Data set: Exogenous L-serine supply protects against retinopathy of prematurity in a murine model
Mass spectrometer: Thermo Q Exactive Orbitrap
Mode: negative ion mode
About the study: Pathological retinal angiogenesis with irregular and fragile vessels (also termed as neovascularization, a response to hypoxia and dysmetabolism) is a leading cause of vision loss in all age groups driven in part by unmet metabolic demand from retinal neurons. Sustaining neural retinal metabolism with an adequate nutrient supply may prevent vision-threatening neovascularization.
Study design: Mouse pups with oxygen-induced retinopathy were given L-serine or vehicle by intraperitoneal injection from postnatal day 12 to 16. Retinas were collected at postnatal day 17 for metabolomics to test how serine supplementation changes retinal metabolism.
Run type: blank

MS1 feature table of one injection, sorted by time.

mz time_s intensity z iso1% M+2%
478.789 1000 2.2e5 - - -
195.904 1000 4.9e4 - - -
472.822 1000 4.9e4 1 19 -
257.864 1000 4.3e4 - - -
326.186 1002 1.1e5 1 8 4
238.955 1002 5.4e4 - - -
135.944 1004 7.9e4 - - -
298.828 1004 6.7e4 - - -
80.964 1004 3.8e4 - - -
96.959 1005 7.0e5 - - -
252.913 1005 3.9e4 - - -
78.958 1006 2.6e5 - - -
282.854 1006 1.1e5 - - -
111.007 1008 8.7e4 - - -
271.863 1008 4.1e4 - - -
174.946 1009 5.4e5 - - -
194.938 1009 5.0e4 - - -
234.912 1010 2.5e5 - - -
330.900 1010 4.7e4 1 17 13
485.133 1010 3.9e4 - - -
336.897 1010 3.8e4 1 23 14
252.923 1012 2.2e5 - - -
312.890 1012 7.8e4 - - -
158.924 1026 6.1e4 - - -
78.958 1081 7.6e4 - - -
329.029 1086 5.4e4 1 17 -
149.993 1110 7.6e4 - - -
156.943 1122 6.6e4 - - -
318.857 1128 6.4e4 - - -
195.050 1137 5.5e4 - - -
310.901 1144 8.3e4 - - -
292.890 1148 1.2e5 - - -
234.920 1150 4.4e4 - - -
238.890 1152 1.1e5 - - -
256.960 1158 4.0e4 - - -
238.890 1164 1.0e5 - - -
174.953 1175 1.6e5 - - -
194.938 1182 1.1e5 - - -
196.993 1188 3.0e5 - - -
106.040 1195 3.1e5 1 4 1
